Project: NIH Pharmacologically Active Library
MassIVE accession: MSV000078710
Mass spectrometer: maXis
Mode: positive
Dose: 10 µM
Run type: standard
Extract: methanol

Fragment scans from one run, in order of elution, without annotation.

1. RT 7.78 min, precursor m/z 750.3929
571.233(65), 654.332(71), 693.344(150)
694.342(139), 695.348(85), 709.378(1000)
710.382(523), 711.378(500), 712.386(199)
713.371(75)

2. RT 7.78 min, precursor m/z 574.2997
116.017(842), 147.117(765), 211.036(403)
240.955(565), 242.987(688), 361.141(1000)
368.144(416), 391.126(371), 445.196(493)
543.271(484)

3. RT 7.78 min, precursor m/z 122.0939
106.064(521), 107.074(1000), 120.072(106)
122.096(542)

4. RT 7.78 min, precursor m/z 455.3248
168.046(208), 179.991(199), 273.119(195)
298.168(195), 303.283(199), 391.032(221)
402.242(274), 410.217(230), 453.357(190)
455.331(1000)

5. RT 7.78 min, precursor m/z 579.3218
87.937(168), 107.885(165), 116.016(326)
122.098(165), 186.940(168), 240.958(503)
447.231(168), 537.311(1000), 538.316(573)
577.702(168)

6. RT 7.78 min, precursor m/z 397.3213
133.085(589), 147.965(522), 158.971(578)
212.151(656), 222.016(511), 247.053(478)
296.123(489), 312.341(478), 381.328(656)
395.171(1000)

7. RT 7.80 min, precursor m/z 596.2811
119.084(386), 120.089(364), 129.989(436)
310.318(564), 346.197(429), 361.063(393)
441.211(593), 497.281(1000), 554.437(493)
594.736(400)

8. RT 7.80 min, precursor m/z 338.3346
93.071(505), 98.046(549), 109.100(1000)
111.079(505), 125.065(505), 153.124(604)
184.110(517), 184.175(517), 208.117(868)
311.153(517)

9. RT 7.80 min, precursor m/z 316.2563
152.137(370), 154.014(395), 197.095(414)
245.178(457), 273.103(358), 286.212(951)
300.230(1000), 301.234(914), 303.252(438)
313.080(395)

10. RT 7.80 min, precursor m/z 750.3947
471.158(135), 631.433(125), 653.318(239)
683.624(124), 693.347(245), 695.350(165)
696.358(120), 709.383(1000), 710.383(583)
711.381(406)

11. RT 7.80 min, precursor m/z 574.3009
50.057(252), 100.023(292), 116.012(505)
117.020(267), 135.122(257), 148.140(257)
168.937(262), 240.964(614), 537.315(1000)
543.257(342)

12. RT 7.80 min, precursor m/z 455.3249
97.940(569), 122.102(414), 148.113(422)
159.028(422), 167.991(500), 190.024(1000)
201.981(448), 206.043(465), 211.204(440)
330.332(491)

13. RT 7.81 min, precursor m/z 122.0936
45.006(439), 92.066(243), 93.048(155)
94.065(344), 106.064(358), 107.071(1000)
122.095(588)

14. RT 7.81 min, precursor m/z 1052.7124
243.090(48), 390.302(53), 444.215(53)
535.867(57), 537.308(1000), 537.391(906)
538.309(458), 538.391(278), 539.317(65)
539.395(143)

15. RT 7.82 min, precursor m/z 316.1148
105.041(473), 119.087(389), 123.076(435)
154.016(1000), 197.087(489), 198.087(336)
217.027(393), 260.055(740), 262.060(450)
300.086(469)

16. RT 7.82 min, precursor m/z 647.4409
90.975(651), 280.152(1000), 347.167(488)
348.174(477), 417.782(477), 441.280(546)
533.911(546), 538.405(477), 645.389(698)
645.485(546)

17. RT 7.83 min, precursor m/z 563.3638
106.078(808), 151.078(1000), 180.076(865)
197.084(865), 289.147(808), 355.968(789)
363.989(769), 400.997(865), 414.030(789)
503.140(885)

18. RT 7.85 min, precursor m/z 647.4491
147.118(840), 235.031(893), 262.137(875)
291.114(929), 305.958(875), 347.177(1000)
419.244(929), 519.246(929), 578.099(893)
592.395(893)

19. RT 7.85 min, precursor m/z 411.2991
91.070(440), 106.070(422), 109.104(523)
122.054(440), 133.076(422), 133.099(542)
211.123(468), 248.253(477), 339.021(477)
411.303(1000)

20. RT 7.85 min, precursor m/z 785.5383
45.071(180), 85.899(193), 122.096(1000)
123.096(261), 212.140(155), 226.945(152)
441.285(171), 495.272(295), 607.381(180)
667.485(158)

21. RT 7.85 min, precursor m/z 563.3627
123.127(617), 135.074(617), 179.069(642)
179.103(593), 236.051(580), 286.988(630)
350.965(580), 489.404(679), 560.385(753)
561.397(1000)

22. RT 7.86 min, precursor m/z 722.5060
439.200(147), 495.263(242), 496.278(116)
551.340(115), 607.382(114), 608.394(194)
685.437(1000), 686.429(124), 719.450(88)
720.476(72)

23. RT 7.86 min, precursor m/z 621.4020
150.123(257), 186.945(248), 240.960(451)
242.957(491), 537.399(270), 578.340(350)
579.343(456), 618.411(257), 619.377(332)
621.410(1000)

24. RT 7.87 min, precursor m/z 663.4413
327.077(200), 383.139(324), 439.202(706)
440.204(169), 495.261(1000), 496.265(362)
497.272(184), 551.329(414), 552.333(170)
607.392(324)

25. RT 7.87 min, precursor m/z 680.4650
328.084(264), 383.143(362), 439.205(673)
495.264(939), 551.323(1000), 552.320(220)
607.389(734), 608.396(264), 663.447(242)
680.460(224)

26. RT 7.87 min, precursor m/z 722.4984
327.075(36), 383.137(54), 439.203(107)
440.207(45), 495.265(108), 496.277(74)
551.325(91), 607.390(110), 685.433(1000)
686.435(219)

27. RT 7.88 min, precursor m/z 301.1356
121.101(444), 141.015(461), 176.142(410)
198.128(479), 199.151(427), 210.129(590)
212.239(624), 243.161(539), 286.215(1000)
287.210(658)

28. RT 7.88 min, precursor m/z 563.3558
150.091(765), 179.988(765), 204.154(677)
267.273(750), 272.925(677), 352.671(735)
451.220(838), 560.250(1000), 561.380(735)
561.541(691)

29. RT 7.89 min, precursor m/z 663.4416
327.075(201), 383.140(465), 384.143(143)
439.202(541), 440.207(207), 495.264(1000)
496.267(498), 551.324(477), 552.328(214)
607.390(142)

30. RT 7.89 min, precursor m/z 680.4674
383.138(319), 439.203(742), 440.205(314)
495.263(1000), 496.264(430), 551.323(715)
552.330(219), 607.391(333), 608.384(291)
663.445(196)

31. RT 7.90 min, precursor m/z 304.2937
91.051(344), 107.074(378), 188.106(338)
189.113(304), 212.237(1000), 213.248(318)
246.134(311), 248.175(358), 287.221(291)
302.279(331)

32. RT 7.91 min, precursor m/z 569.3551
107.085(215), 109.101(231), 238.150(219)
302.937(243), 341.260(227), 370.212(223)
497.284(247), 567.376(398), 567.429(351)
569.361(1000)

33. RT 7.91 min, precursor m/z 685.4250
497.276(1000)

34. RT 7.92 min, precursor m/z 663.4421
327.078(250), 383.140(459), 384.143(153)
439.202(787), 440.204(253), 495.264(1000)
496.268(405), 551.328(548), 552.332(269)
607.391(269)

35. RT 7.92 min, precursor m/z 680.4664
383.140(304), 439.201(756), 440.206(166)
495.264(1000), 496.266(404), 497.271(137)
551.326(615), 552.332(243), 607.391(408)
608.393(201)

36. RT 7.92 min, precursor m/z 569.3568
137.136(298), 154.075(292), 177.155(322)
198.130(381), 319.779(310), 373.344(298)
402.158(286), 466.440(286), 567.337(298)
569.356(1000)

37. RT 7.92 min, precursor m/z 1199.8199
537.393(1000), 538.395(375), 539.394(167)
540.392(42), 685.436(468), 686.437(290)
687.439(78), 1197.764(62)

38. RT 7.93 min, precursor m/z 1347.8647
685.434(1000), 686.436(551), 687.440(130)

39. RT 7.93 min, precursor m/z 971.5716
369.199(792), 443.253(401), 620.364(422)
685.446(588), 686.426(487), 734.435(567)
897.517(572), 938.588(824), 939.590(797)
971.579(1000)

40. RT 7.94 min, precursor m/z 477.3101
125.058(224), 153.056(1000), 171.070(253)
251.050(267), 365.199(201), 437.217(186)
439.313(215), 475.334(203), 475.390(238)
477.316(646)

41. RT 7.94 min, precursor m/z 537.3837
146.849(912), 163.113(706), 173.132(823)
215.098(720), 229.187(750), 234.113(897)
318.787(1000), 353.172(794), 361.093(765)
513.605(823)

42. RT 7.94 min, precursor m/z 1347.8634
685.435(1000), 686.438(477), 687.435(113)

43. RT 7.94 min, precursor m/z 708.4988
384.144(393), 439.198(757), 495.259(627)
551.321(1000), 552.330(348), 553.331(340)
607.395(486), 663.452(417), 687.455(433)
705.476(441)

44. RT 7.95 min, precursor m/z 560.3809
147.117(1000), 179.071(427), 251.049(491)
305.165(454), 344.979(582), 388.238(673)
414.420(518), 436.917(454), 448.252(709)
500.355(463)

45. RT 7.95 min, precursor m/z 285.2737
88.938(461), 108.115(452), 117.959(394)
170.082(548), 173.107(423), 185.120(1000)
186.119(461), 196.115(404), 227.110(500)
283.224(423)

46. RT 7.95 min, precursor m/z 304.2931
91.054(384), 137.098(408), 147.042(384)
212.236(1000), 213.240(352), 220.050(448)
285.123(392), 286.220(408), 288.166(416)
302.216(384)

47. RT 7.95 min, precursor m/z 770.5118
108.079(1000), 109.078(237), 110.086(130)
438.279(133), 438.804(147), 439.204(179)
495.265(167), 607.385(285), 685.443(435)
727.366(138)

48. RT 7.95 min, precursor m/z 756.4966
94.065(266), 97.073(190), 685.439(1000)
686.434(251), 687.442(202), 711.385(248)
712.386(601), 713.378(290), 713.429(218)
753.434(169)

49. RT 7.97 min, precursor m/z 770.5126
108.080(1000), 109.077(235), 110.079(93)
495.250(113), 551.325(154), 552.343(122)
554.197(91), 686.405(235), 686.452(107)
727.387(113)

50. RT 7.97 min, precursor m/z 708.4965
383.144(220), 439.205(399), 495.268(1000)
496.273(325), 551.327(334), 607.387(273)
663.445(455), 664.462(361), 687.443(337)
688.476(276)

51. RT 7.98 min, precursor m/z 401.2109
103.055(408), 144.105(658), 264.021(450)
266.044(550), 297.122(450), 325.143(442)
327.192(467), 352.675(458), 353.181(1000)
353.676(417)

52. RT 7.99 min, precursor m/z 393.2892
121.029(116), 138.184(129), 149.021(1000)
149.055(121), 188.998(111), 196.115(113)
197.126(116), 199.154(108), 281.160(211)
282.173(113)

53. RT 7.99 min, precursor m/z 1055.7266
393.296(469), 394.299(161), 395.301(39)
685.433(1000), 686.436(395), 687.438(122)

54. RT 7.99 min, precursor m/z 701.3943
223.066(368), 495.252(304), 551.315(392)
649.714(322), 692.421(292), 698.426(322)
699.445(556), 699.458(462), 699.474(532)
701.404(1000)

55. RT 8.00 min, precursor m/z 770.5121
100.919(119), 108.080(1000), 109.076(242)
439.199(129), 495.265(125), 551.332(221)
552.329(160), 685.433(395), 686.437(201)
687.446(135)

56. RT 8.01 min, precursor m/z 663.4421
327.077(263), 383.140(596), 384.143(205)
439.203(867), 440.206(258), 495.265(1000)
496.268(406), 551.327(463), 552.330(186)
607.389(166)

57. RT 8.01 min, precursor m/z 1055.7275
393.296(517), 394.300(126), 685.435(1000)
686.437(452), 687.439(98)

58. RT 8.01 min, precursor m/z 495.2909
105.067(60), 185.138(56), 249.176(59)
263.819(64), 381.347(55), 399.054(59)
401.743(54), 443.364(55), 493.323(110)
495.297(1000)

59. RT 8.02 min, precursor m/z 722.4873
383.138(40), 439.202(67), 495.266(117)
496.267(60), 551.326(112), 552.332(30)
607.388(53), 685.433(1000), 686.437(190)

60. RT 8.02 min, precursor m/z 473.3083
121.099(197), 247.250(208), 249.068(1000)
250.071(275), 251.074(289), 305.127(645)
306.130(225), 361.190(722), 362.192(208)
419.255(201)

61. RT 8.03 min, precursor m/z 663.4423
327.078(323), 383.141(687), 384.144(187)
439.203(973), 440.206(253), 495.265(1000)
496.268(336), 551.328(376), 552.332(181)
607.388(156)

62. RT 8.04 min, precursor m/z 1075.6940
301.136(51), 412.317(37), 413.264(342)
414.267(121), 415.291(54), 417.314(37)
685.432(1000), 686.436(494), 687.440(198)
688.437(47)

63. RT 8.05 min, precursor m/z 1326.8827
439.202(127), 495.266(754), 496.266(288)
551.326(792), 552.326(361), 553.330(139)
607.390(827), 608.395(344), 663.450(1000)
664.452(524)

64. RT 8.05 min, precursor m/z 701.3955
117.090(511), 187.077(532), 228.146(468)
286.988(489), 442.339(458), 576.392(489)
589.302(553), 607.403(458), 646.386(458)
701.404(1000)

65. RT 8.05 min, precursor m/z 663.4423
327.077(257), 383.140(533), 384.144(147)
439.202(821), 440.205(197), 495.265(1000)
496.268(326), 551.327(409), 552.331(207)
607.390(149)

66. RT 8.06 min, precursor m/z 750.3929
685.426(417), 686.435(169), 693.348(292)
694.342(160), 695.344(108), 709.376(1000)
710.381(675), 711.378(745), 712.372(189)
713.374(92)

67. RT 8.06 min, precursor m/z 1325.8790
439.202(139), 495.263(760), 496.271(406)
551.326(1000), 552.332(439), 607.389(944)
608.392(468), 609.396(136), 663.451(897)
664.454(712)

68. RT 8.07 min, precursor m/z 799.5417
121.082(135), 134.095(144), 136.112(1000)
137.110(660), 438.299(117), 467.311(112)
495.271(99), 552.306(122), 685.424(226)
686.447(118)

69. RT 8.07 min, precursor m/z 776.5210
114.091(656), 383.148(366), 439.205(625)
441.207(199), 495.265(1000), 551.327(500)
607.394(324), 608.396(244), 663.450(293)
664.452(293)

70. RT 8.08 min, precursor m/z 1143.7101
481.282(238), 482.284(98), 685.433(1000)
686.436(431), 687.436(118)

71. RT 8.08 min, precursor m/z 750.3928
685.436(222), 686.443(121), 693.350(134)
695.345(117), 696.354(61), 709.375(1000)
710.382(377), 711.377(537), 712.381(232)
713.380(112)

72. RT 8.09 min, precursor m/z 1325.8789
439.198(144), 495.262(827), 496.268(309)
551.326(1000), 552.331(280), 607.385(722)
608.390(490), 663.449(974), 664.457(404)
665.462(131)

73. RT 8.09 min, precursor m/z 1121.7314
439.197(146), 495.261(1000), 496.267(267)
551.326(769), 552.326(354), 607.387(497)
608.386(323), 609.394(99), 663.449(721)
664.452(361)

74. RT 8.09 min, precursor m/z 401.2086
133.099(457), 191.146(689), 235.059(664)
257.057(474), 258.015(517), 262.033(543)
278.072(466), 291.086(612), 326.145(1000)
352.676(474)

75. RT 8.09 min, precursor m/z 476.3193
72.950(93), 147.117(83), 235.050(1000)
236.051(363), 291.112(600), 292.114(206)
347.174(956), 348.180(214), 349.182(102)
403.237(144)

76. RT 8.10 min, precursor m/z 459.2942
95.048(63), 141.009(39), 147.118(57)
159.019(70), 235.051(1000), 236.056(108)
291.114(680), 292.117(123), 347.175(428)
348.178(76)

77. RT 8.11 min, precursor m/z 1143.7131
481.282(227), 482.284(94), 685.434(1000)
686.437(430), 687.441(135)

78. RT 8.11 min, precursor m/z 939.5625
273.169(81), 274.186(55), 274.226(65)
275.183(69), 481.282(1000), 482.287(395)
483.281(130), 648.430(60), 691.420(77)
692.428(85)

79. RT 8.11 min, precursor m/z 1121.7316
439.204(266), 495.264(1000), 496.266(327)
551.324(671), 552.328(263), 607.391(603)
608.394(192), 663.454(605), 664.448(405)
665.458(144)

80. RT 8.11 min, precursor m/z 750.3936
333.069(73), 685.434(233), 686.432(112)
693.349(313), 694.346(136), 695.351(119)
709.378(1000), 710.383(573), 711.377(744)
712.383(294)

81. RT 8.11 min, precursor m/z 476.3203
147.119(231), 161.136(248), 235.052(521)
236.051(278), 291.116(316), 306.930(261)
307.122(239), 347.174(1000), 348.182(299)
473.334(342)

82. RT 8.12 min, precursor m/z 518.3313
95.081(130), 173.138(153), 235.050(622)
236.054(132), 291.116(399), 347.176(238)
348.181(360), 403.229(179), 481.280(1000)
515.363(127)

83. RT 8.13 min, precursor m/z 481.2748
119.086(318), 135.025(345), 151.095(409)
193.158(409), 233.234(354), 246.191(364)
261.054(364), 261.076(446), 419.451(354)
481.279(1000)

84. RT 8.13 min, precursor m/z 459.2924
120.052(275), 141.013(275), 210.132(348)
235.048(1000), 243.121(332), 257.089(275)
291.107(921), 292.131(309), 347.179(522)
348.181(270)

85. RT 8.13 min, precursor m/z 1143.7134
478.431(154), 481.276(346), 482.281(238)
482.371(149), 485.493(131), 495.263(187)
496.264(138), 685.429(1000), 686.435(713)
687.442(305)

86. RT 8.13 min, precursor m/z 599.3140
143.053(124), 260.072(116), 285.214(158)
305.200(113), 331.165(93), 436.497(141)
448.180(96), 596.884(150), 597.360(113)
599.319(1000)

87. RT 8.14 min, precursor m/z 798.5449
121.042(119), 121.087(173), 134.097(167)
136.111(1000), 137.107(395), 138.111(127)
495.262(156), 551.333(124), 607.378(125)
685.458(127)

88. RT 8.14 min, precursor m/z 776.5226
109.077(267), 114.093(233), 439.203(494)
444.294(270), 495.258(1000), 551.328(428)
552.331(261), 607.387(422), 608.393(342)
663.450(244)

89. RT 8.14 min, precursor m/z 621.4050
51.037(564), 219.163(404), 255.254(649)
351.300(415), 398.180(585), 409.133(425)
419.221(489), 442.066(415), 619.380(925)
619.417(1000)

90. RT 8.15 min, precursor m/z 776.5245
109.075(333), 114.091(438), 444.312(333)
495.262(1000), 496.266(461), 551.333(572)
607.385(771), 608.378(323), 663.465(216)
773.535(222)

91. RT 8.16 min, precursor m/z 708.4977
439.196(569), 440.209(458), 495.263(1000)
496.274(580), 552.344(575), 607.391(420)
608.388(403), 647.417(403), 687.469(392)
705.480(381)

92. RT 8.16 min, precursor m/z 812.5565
58.058(109), 147.091(145), 148.108(200)
149.107(177), 150.126(1000), 151.124(301)
152.066(107), 590.681(104), 607.365(156)
809.533(114)

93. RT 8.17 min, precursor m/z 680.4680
383.140(405), 384.145(142), 439.204(453)
440.205(177), 495.265(1000), 496.268(281)
551.329(612), 552.329(207), 607.389(383)
608.393(158)

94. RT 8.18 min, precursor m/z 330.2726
198.116(152), 202.122(226), 216.139(184)
231.165(145), 240.268(255), 245.308(171)
301.227(155), 314.246(606), 315.253(832)
330.277(1000)

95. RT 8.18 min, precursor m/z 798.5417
134.098(187), 135.098(90), 136.022(104)
136.112(1000), 137.110(329), 495.262(269)
607.393(98), 608.379(75), 757.318(79)
795.534(93)

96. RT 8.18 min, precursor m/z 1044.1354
647.423(349), 648.422(246), 664.311(134)
691.413(838), 691.914(1000), 692.411(886)
692.911(396), 693.412(357), 693.900(131)
720.371(178)

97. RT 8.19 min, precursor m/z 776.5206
114.090(802), 116.102(663), 383.143(428)
439.202(792), 440.216(604), 495.266(931)
551.327(1000), 552.329(685), 553.332(497)
608.375(636)

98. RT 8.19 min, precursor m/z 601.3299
93.070(701), 149.094(820), 208.100(761)
228.113(865), 255.226(686), 287.154(731)
434.015(641), 475.758(656), 553.271(671)
598.408(1000)

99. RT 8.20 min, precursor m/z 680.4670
383.139(351), 439.203(431), 440.208(134)
495.265(1000), 496.270(342), 551.330(653)
552.333(207), 607.391(451), 608.387(213)
663.453(157)

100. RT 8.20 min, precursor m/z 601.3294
121.064(620), 159.054(724), 170.090(828)
202.100(810), 206.759(655), 498.233(776)
563.425(1000), 583.525(672), 599.314(741)
599.437(638)
